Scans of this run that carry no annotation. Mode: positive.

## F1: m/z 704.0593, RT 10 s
129.0579;2
260.9992;1
290.2627;1
308.9277;2
365.0869;3
373.9647;2
381.8679;2
402.9631;1
434.8920;1
450.3470;2
460.8683;1
472.7401;2
493.9809;2
544.8787;1
557.9405;3
566.0839;1
581.8262;1
602.0231;4
603.0181;2
612.5988;1
643.2461;1
643.8625;2
644.0112;100
645.0151;17
646.0207;2
648.4484;1
665.1161;2
674.2190;2

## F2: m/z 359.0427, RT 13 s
90.9774;1
96.9204;2
98.9196;1
112.8952;2
114.8953;2
132.0013;5
160.0318;2
172.9786;1
189.0583;1
199.9902;5
200.9932;2
204.0227;7
226.0075;1
226.9999;1
232.8181;1
243.0324;1
250.9948;1
255.0346;6
257.0463;1
269.0479;29
270.0573;1
287.0594;3
301.0361;7
301.9209;1
303.9123;1
313.0393;1
315.0514;5
359.0424;100

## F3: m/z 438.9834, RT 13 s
80.9482;6
112.8898;2
138.9042;2
140.9063;2
188.8275;2
191.0413;4
196.8678;2
198.8649;2
199.9896;2
203.0509;3
214.8920;2
222.8900;2
232.8919;3
254.8214;4
256.8104;2
292.8715;2
320.7913;2
321.0099;2
325.8649;2
359.0411;2
381.0197;20
381.1199;2
382.0175;3
390.9861;5
396.9903;9
402.9384;3
403.0064;100
404.0137;11

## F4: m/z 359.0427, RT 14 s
90.9793;1
96.9181;1
114.8954;1
134.0179;2
138.0486;1
144.0183;1
147.0164;1
177.0295;1
178.0134;1
191.0416;1
191.0630;1
199.9884;5
204.0226;8
226.0053;2
228.0203;1
243.0247;1
246.0138;1
254.9735;1
255.0315;4
256.0356;1
257.0483;5
269.0480;20
270.0542;2
287.0630;2
297.0461;1
301.0385;5
315.0556;4
359.0430;100

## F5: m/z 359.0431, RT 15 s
117.0574;1
120.0058;1
132.0038;2
138.0559;1
147.0256;1
178.0536;1
180.0030;2
189.0605;1
199.9908;10
204.0238;3
214.0215;2
217.0561;1
220.0525;1
255.0318;5
257.0478;1
266.9833;1
269.0497;24
270.0456;3
271.0666;1
275.8618;1
283.0231;1
287.0639;4
288.0603;2
301.0364;12
314.0410;2
315.0541;5
335.0065;1
359.0434;100

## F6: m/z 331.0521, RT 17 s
126.0139;2
136.0053;2
154.0566;2
162.0432;2
171.0425;1
181.0663;1
182.0118;2
190.0393;4
199.0761;2
204.0630;2
207.9708;2
213.0588;2
215.0425;1
215.0858;1
216.0177;1
225.0589;2
227.0317;1
230.8376;1
243.0661;5
243.2408;2
269.0406;6
270.9873;2
287.0076;1
287.0504;15
288.0605;3
305.0645;11
306.0678;3
331.0542;100

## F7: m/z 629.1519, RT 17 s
204.0225;2
247.0682;1
279.0533;1
315.0793;12
316.0838;2
337.0606;100
338.0648;13
339.0667;2
629.1523;8

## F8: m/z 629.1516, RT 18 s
204.0237;2
315.0796;12
316.0858;1
337.0615;100
338.0630;13
339.0669;2
629.1509;11

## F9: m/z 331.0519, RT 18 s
114.0212;1
116.0003;1
150.9763;1
153.0358;1
159.0152;1
168.8433;1
181.0616;1
183.0248;1
191.0130;1
200.0236;1
205.0847;1
207.0406;1
217.0815;1
220.0325;1
225.0536;4
243.0332;1
243.0639;6
261.0776;4
263.0942;1
269.0473;4
277.0659;1
281.3132;1
285.8186;1
287.0614;5
288.0509;1
289.0344;1
305.0648;11
331.0519;100

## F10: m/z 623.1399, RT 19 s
181.0638;3
225.0545;8
268.9240;3
269.0417;6
269.9320;4
287.0544;5
305.0635;3
311.9499;2
315.0800;6
329.9521;3
331.0481;100
331.9527;6
332.0502;9
333.0485;7
335.0303;2
337.0615;4
349.0542;14
393.9732;4
411.9834;3
413.9765;7
455.9852;5
457.9864;2
475.9911;5
477.9915;5
540.0035;23
541.0015;3
558.0161;8
623.1412;18

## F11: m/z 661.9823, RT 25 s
154.1368;12
170.0405;7
185.0373;10
204.0544;9
205.0567;10
315.0769;51
316.0834;25
352.9464;10
359.0508;8
369.0013;23
371.9966;11
379.0644;8
445.0336;8
460.9706;11
476.2059;8
478.9894;14
480.0361;8
496.8409;12
522.9495;12
546.0520;12
558.0060;8
617.0406;9
621.9637;11
622.0242;34
643.9617;10
659.9865;100
660.0419;10
661.9838;8

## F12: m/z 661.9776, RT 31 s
190.0887;11
226.8986;11
297.0496;7
315.0731;35
316.0716;10
319.2814;5
372.9980;11
375.0130;11
451.9559;7
459.9965;9
481.9960;9
484.8213;8
523.5320;13
540.0226;14
546.0611;11
558.2585;12
559.0551;5
572.0106;11
617.0850;5
622.0392;25
659.9894;100

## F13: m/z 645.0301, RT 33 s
285.9460;27
303.0655;37
309.2745;39
314.7260;19
315.0756;39
316.1566;30
352.0710;24
353.0218;100
354.0225;29
359.0254;20
369.0055;39
450.9889;37
484.9487;20
516.9469;37
592.7299;33
625.5126;26
642.3267;42
643.0887;34

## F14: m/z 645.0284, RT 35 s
337.0213;93
353.0258;100
371.0446;63
395.0675;63
396.9907;68
403.0195;54
455.9494;51
496.7269;39
502.9835;68
503.9703;63
552.8981;39
553.0690;59
555.0836;61
632.0717;76
643.0841;76

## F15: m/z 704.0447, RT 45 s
84.0830;5
121.1048;3
498.7932;5
500.0416;3
513.5527;3
527.1025;2
536.9304;2
570.7957;3
597.8444;3
613.0231;5
644.0089;100
644.9395;2
645.0110;27
645.6785;2
646.0175;11
647.0469;3

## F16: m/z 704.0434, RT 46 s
153.0431;7
352.3344;5
438.7985;3
450.2197;4
455.8485;4
506.9922;3
558.7203;5
564.8651;3
602.9494;3
642.9791;5
643.9267;3
644.0076;100
645.0082;23
645.7884;7
646.0091;4
647.0128;5
648.4573;5
650.8391;4

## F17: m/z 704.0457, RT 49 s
83.0236;5
135.0043;4
455.9859;3
546.7289;3
578.0146;4
597.9555;6
643.8057;3
644.0133;100
644.1735;4
645.0084;36
646.0270;8

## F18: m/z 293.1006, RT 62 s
109.1018;6
132.0661;24
160.0633;100
189.0466;8
247.1021;9

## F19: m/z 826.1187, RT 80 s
133.9782;9
189.0667;9
203.0532;7
205.0994;29
206.0988;9
249.0642;9
310.8996;7
413.9839;6
415.9687;11
429.0615;6
470.7964;8
581.1117;10
600.9879;7
621.9257;7
622.0299;100
623.0468;15
627.4643;7
643.9785;7
645.0194;7
675.8105;8
702.7928;9
705.9963;9
716.0919;7
725.7134;8
742.0146;9
763.6921;7
765.0906;7
766.8875;7

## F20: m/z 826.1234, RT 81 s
132.0821;4
144.0768;5
188.0743;11
189.0749;6
203.0482;4
205.0954;11
206.1030;9
207.0988;4
356.9538;3
385.2410;4
397.9905;4
467.5443;4
504.9195;3
533.5965;4
621.9288;3
622.0303;100
622.4415;5
623.0318;13
623.9917;3
644.0043;14
645.0026;5
651.9821;4
684.9932;3
707.0033;4
720.9874;3
747.0222;6
766.8541;5
778.9720;4

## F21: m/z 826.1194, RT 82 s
188.0690;23
202.0678;5
203.0500;6
205.0997;29
206.1131;7
270.9880;4
338.0414;4
374.0218;7
384.9716;4
414.9841;5
457.9827;5
540.0309;5
571.0526;6
622.0246;100
622.2038;3
622.3792;6
623.0345;19
624.0405;7
644.0327;5
652.7608;8
660.8807;3
702.9001;5
746.9931;3
764.0071;5
808.0396;3

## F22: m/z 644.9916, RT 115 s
168.0661;56
171.0347;44
306.8921;37
350.8935;42
383.8227;32
437.1623;37
444.6988;54
474.8322;68
497.8654;38
517.4313;39
590.7437;52
644.9924;100

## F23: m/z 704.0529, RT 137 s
177.9964;4
214.9151;3
226.9552;5
280.9333;4
340.9177;5
395.8647;4
431.9079;3
508.7117;3
524.8882;5
540.2964;5
555.8834;6
580.7387;3
597.2473;4
610.8535;6
621.8104;3
621.9347;4
622.9484;4
632.7046;3
644.0107;100
644.4987;5
645.0139;31
646.0181;17
658.9143;6
669.7128;4
684.2195;5

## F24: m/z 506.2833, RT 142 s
84.0832;5
86.0985;9
102.0518;9
130.0648;5
130.1069;8
152.0820;5
159.0911;9
218.1093;5
288.2057;7
325.1508;4
345.2078;7
406.8992;5
416.2182;14
421.2656;5
443.7911;5
447.2604;5
449.9241;6
459.2480;5
472.7373;5
474.2762;4
482.5887;7
488.2596;5
488.3216;14
492.1533;5
494.7660;5
498.0122;5
501.5247;4
506.2792;100

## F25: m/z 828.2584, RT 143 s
129.1048;29
140.9023;28
157.0968;23
213.0865;26
244.1297;37
275.1926;31
295.1640;38
426.9407;23
444.2408;24
477.7610;33
571.8227;29
634.3501;23
643.3143;22
644.3969;28
657.2739;23
701.3948;22
702.8843;25
706.2910;27
719.7501;24
728.9600;28
745.1379;35
767.3880;27
774.6563;27
797.9330;40
800.0649;33
821.0742;37
825.0126;66
828.2507;100

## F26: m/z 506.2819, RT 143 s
85.0877;12
111.0715;13
113.0683;11
130.0663;17
131.0847;12
147.0784;23
159.0926;89
166.0587;11
170.0595;15
175.1209;29
201.1178;20
271.1744;17
285.1608;12
294.1651;15
330.9239;13
354.2083;13
365.7285;11
402.2309;11
459.2386;15
461.2433;11
488.2973;11
488.3278;23
498.7735;12
501.7746;21
502.0323;13
502.2720;14
503.3463;13
506.2793;100

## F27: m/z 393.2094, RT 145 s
103.9545;7
243.0677;5
311.0045;11
321.2000;8
327.0545;7
327.9576;6
331.0489;10
336.9573;9
337.1061;4
347.1385;6
349.0064;8
351.1002;11
360.0118;20
388.8807;10
393.2103;100

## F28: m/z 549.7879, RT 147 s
86.0954;2
110.0731;16
132.0845;3
169.0704;3
175.1040;3
175.1251;3
251.1835;3
271.0427;3
279.1072;2
285.1346;4
296.1500;5
306.1164;4
315.0021;5
324.1419;8
325.1505;5
361.2675;3
368.9704;3
400.2175;2
403.1520;3
459.3037;3
475.0319;3
506.8707;2
533.7990;3
538.0353;3
538.7010;3
540.7824;3
548.2291;4
549.7905;100

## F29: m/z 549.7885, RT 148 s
86.1003;5
110.0714;15
111.0736;3
151.0502;4
159.0917;8
175.0529;4
175.1232;6
187.0941;4
208.1450;4
271.1757;4
294.0125;4
296.1490;13
316.1252;3
325.1531;5
331.1203;3
380.4314;3
401.2914;5
405.9899;3
428.8893;4
453.1797;5
472.7352;5
473.8913;4
494.0064;4
504.9442;4
510.8018;4
537.7932;6
538.0423;7
549.7887;100

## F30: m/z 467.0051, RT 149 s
84.0748;7
86.0976;100
87.1017;7
129.1005;8
132.1004;21
147.0779;11
157.1048;6
226.1170;4
228.1012;5
245.1853;9
256.8854;7
277.1349;7
352.9006;5
368.1410;8
372.1780;12
378.1882;7
387.0163;7
388.0055;6
392.0044;7
396.9434;7
406.8997;8
408.1987;5
422.9754;7
425.8299;6
426.3316;8
434.4455;7
465.2005;20

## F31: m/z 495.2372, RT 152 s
120.0803;13
143.0522;8
154.9749;12
203.0600;17
225.9194;6
284.9064;11
335.0254;11
336.9424;10
337.0993;11
341.1943;16
366.8607;13
437.2247;6
447.9554;9
468.0545;5
495.2430;100

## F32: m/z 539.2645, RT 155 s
159.0938;73
172.2162;49
200.9518;41
211.1303;46
218.9502;80
263.1004;78
340.9723;39
356.0584;95
360.8523;46
386.9529;46
388.8468;54
440.8701;44
448.8499;49
452.8500;41
455.1232;51
468.9247;49
507.5010;95
536.9609;100

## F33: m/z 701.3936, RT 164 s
134.9801;4
143.0578;4
167.0109;3
175.1167;4
230.1092;3
254.9260;3
266.1398;3
332.0330;4
339.0743;3
344.9661;4
398.7962;3
401.9241;4
432.9273;3
440.9302;5
458.0918;4
498.9546;3
510.1083;3
559.7173;3
602.9133;3
604.4741;3
643.9246;5
644.0095;68
645.0134;7
646.1067;3
665.2477;5
677.7239;5
680.4348;5
701.3908;100

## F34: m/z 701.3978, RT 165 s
83.0274;7
174.9496;9
226.9511;6
360.9629;6
422.8737;6
439.1535;7
471.8936;7
500.0725;6
503.0698;7
525.8615;6
551.2906;8
551.7928;6
554.8188;10
558.7535;8
560.7501;6
570.9470;8
580.9297;8
582.0098;6
600.8730;6
602.8384;7
643.9495;7
644.0099;100
645.0207;25
647.0056;6
669.8598;8
687.6640;9
698.2332;10
701.4003;55

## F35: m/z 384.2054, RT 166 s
147.9552;8
165.0846;10
199.0953;9
205.1247;10
240.9083;5
284.9102;8
309.1080;8
323.9207;5
347.1225;4
368.9904;7
377.2347;10
382.2097;11
384.2016;100

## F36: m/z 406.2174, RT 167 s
80.9499;6
86.0986;6
87.0436;6
99.9868;6
133.0879;3
158.0914;6
166.0892;11
175.1199;11
230.0464;5
256.9741;6
267.1050;6
287.1490;6
288.2069;21
345.1458;6
361.9907;8
402.2914;4
403.7078;12
406.2194;100

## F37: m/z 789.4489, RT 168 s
80.9493;6
226.9442;6
276.9322;8
350.9512;7
420.8716;8
457.0854;10
459.2096;7
479.0284;8
491.6951;9
562.6948;6
566.8005;6
587.8469;7
609.2967;8
615.2014;9
633.0699;7
673.7689;9
680.1857;7
712.1888;8
713.8998;7
722.7844;6
740.7157;6
745.9343;7
747.3748;6
758.8833;7
766.3563;8
780.0674;12
786.2977;6
789.4380;100

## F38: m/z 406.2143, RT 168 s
89.0580;10
110.0666;9
155.0936;10
188.1024;10
277.1131;9
288.9359;8
316.0770;9
322.8089;7
326.9407;8
340.9401;7
366.9274;5
406.2186;100

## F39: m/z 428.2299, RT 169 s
235.1624;5
270.1012;9
288.2039;4
339.0834;3
342.9125;3
366.9110;4
368.8346;3
370.9756;4
378.8621;3
387.1082;6
413.2699;4
424.4272;4
428.2299;100

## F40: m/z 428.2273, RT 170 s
87.0471;12
89.0631;12
133.0880;35
144.9301;10
193.1163;10
217.0388;10
232.1266;11
252.0753;11
273.0247;6
310.7293;7
315.1385;9
320.2025;9
329.0269;6
333.8361;12
345.9786;6
352.0258;12
366.9737;7
374.3987;10
382.9085;10
385.2176;9
386.9134;6
388.1098;7
392.9740;6
403.0252;7
409.0235;8
414.1544;7
425.1737;9
428.2333;100

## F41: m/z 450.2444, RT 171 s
89.0621;11
167.0053;16
255.2114;6
275.0531;7
313.2125;11
326.8280;8
335.3683;15
345.1468;6
361.0065;9
376.1810;6
450.2404;100

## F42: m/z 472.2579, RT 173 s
133.0849;6
166.0937;11
177.1146;8
207.0098;8
229.1847;9
250.8569;8
274.9304;5
335.6607;12
411.0715;6
432.0019;7
433.1496;4
451.2319;7
470.1733;5
472.2553;100

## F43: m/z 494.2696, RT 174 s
90.9755;7
159.9843;4
176.9536;8
185.1037;8
206.0759;4
216.9160;3
251.1008;7
253.1317;4
256.0614;5
267.1207;5
288.9187;6
317.0996;4
321.1409;8
374.8414;6
377.1046;6
390.8928;5
410.9667;4
431.1055;8
436.2370;7
436.9260;4
448.9339;8
478.9489;7
492.1192;5
492.2545;5
494.2696;100

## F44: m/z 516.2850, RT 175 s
80.9500;9
188.1043;11
270.9758;8
289.0059;7
292.9321;10
303.1326;6
316.7936;11
320.2057;9
323.2393;6
328.0735;6
332.8300;6
338.7896;6
352.1611;6
374.9706;10
390.9359;10
394.1747;7
405.0894;16
407.9909;8
430.0782;12
433.1625;7
434.1731;8
454.9678;11
460.2490;6
461.0760;6
499.8548;9
513.2679;9
514.2787;7
516.2797;100

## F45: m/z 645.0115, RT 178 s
246.9445;19
254.0946;19
260.1151;27
287.1965;30
303.0949;21
362.9084;18
378.7794;26
385.2585;30
416.9247;18
445.9151;21
454.8597;17
460.1586;18
521.1171;26
547.5981;43
549.0319;27
555.1681;33
559.6608;18
560.3016;19
572.2354;18
589.0357;19
601.1581;26
602.2363;23
616.2449;51
618.7597;24
639.8982;22
641.8599;22
643.2145;19
645.0189;100

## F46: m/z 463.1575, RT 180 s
141.0190;5
151.0394;5
159.0299;5
161.0599;6
171.0437;7
175.0789;6
203.0697;51
204.0741;10
208.0891;5
256.1425;7
267.1160;4
287.1230;16
288.1586;100
289.1649;21
291.1519;5
337.0938;7
338.1577;5
340.9833;5
343.0965;5
354.9028;4
355.9979;6
356.8866;5
390.1884;6
397.2057;6
410.9723;6
412.9484;6
461.1399;4
463.1539;4

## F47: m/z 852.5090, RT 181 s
233.0793;9
325.2132;11
382.7480;11
399.3382;9
415.0916;10
416.7557;11
434.9051;9
485.9420;13
505.9688;12
526.8558;9
602.9493;12
617.0305;15
620.7996;10
665.7693;12
675.0045;17
695.9301;10
711.1061;12
713.8655;17
724.7165;15
731.6341;9
772.8687;11
817.0353;10
828.8069;14
829.5275;12
837.2333;11
847.2042;11
850.6542;14
852.5123;100

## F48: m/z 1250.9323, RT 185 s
126.0541;26
168.0661;26
204.0872;25
215.0560;26
274.0914;18
275.1013;25
292.1020;38
366.1439;100
778.7368;19
815.9351;19
895.5645;16
927.7325;22
963.9739;17
1036.5387;17
1074.7324;18
1099.8469;22
1160.6321;34
1208.8140;17
1237.9629;22
1241.2034;23
1241.7037;19
1241.9637;20
1242.7715;23
1244.0507;17

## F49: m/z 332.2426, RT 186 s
85.0289;11
111.1185;6
135.1214;8
145.0570;9
223.1219;6
246.0408;8
246.1145;4
255.1529;4
264.0538;4
268.0923;6
269.1528;4
293.0405;6
317.1358;5
332.2424;100

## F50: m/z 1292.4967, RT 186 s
126.0527;25
138.0543;46
168.0663;38
184.0596;18
197.0465;42
204.0827;33
274.0934;100
276.1238;24
366.1411;93
657.2543;32
735.3909;19
964.4809;25
983.8047;19
988.4244;23
1176.8125;18
1243.8738;26
1252.9832;31
1269.1233;24
1282.5518;23
1285.5535;19
1287.5691;21
1287.8754;21
1288.5078;24
1288.7094;26

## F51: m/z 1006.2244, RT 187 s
202.1187;7
242.1099;14
274.0966;9
379.0499;7
432.0804;10
442.9095;10
465.2338;11
534.7634;8
541.7355;10
546.7590;11
548.7902;10
611.2274;9
624.5718;10
628.9650;8
643.9224;8
644.0101;100
646.0167;9
648.7192;9
711.0231;10
712.9756;7
748.9200;13
824.7415;7
830.8236;11
849.1171;11
850.6260;10
890.7409;13
956.6990;12
984.1588;9

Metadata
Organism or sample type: Homo sapiens
Acquired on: maXis
Preparation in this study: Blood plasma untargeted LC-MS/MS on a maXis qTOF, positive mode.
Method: LC-MS/MS positive mode maXis
Material: blood plasma
Clinical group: after antibiotics
Time: 005 min after dosing
Treatment: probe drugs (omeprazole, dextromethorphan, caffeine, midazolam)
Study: INN - Drug Metabolism Blood
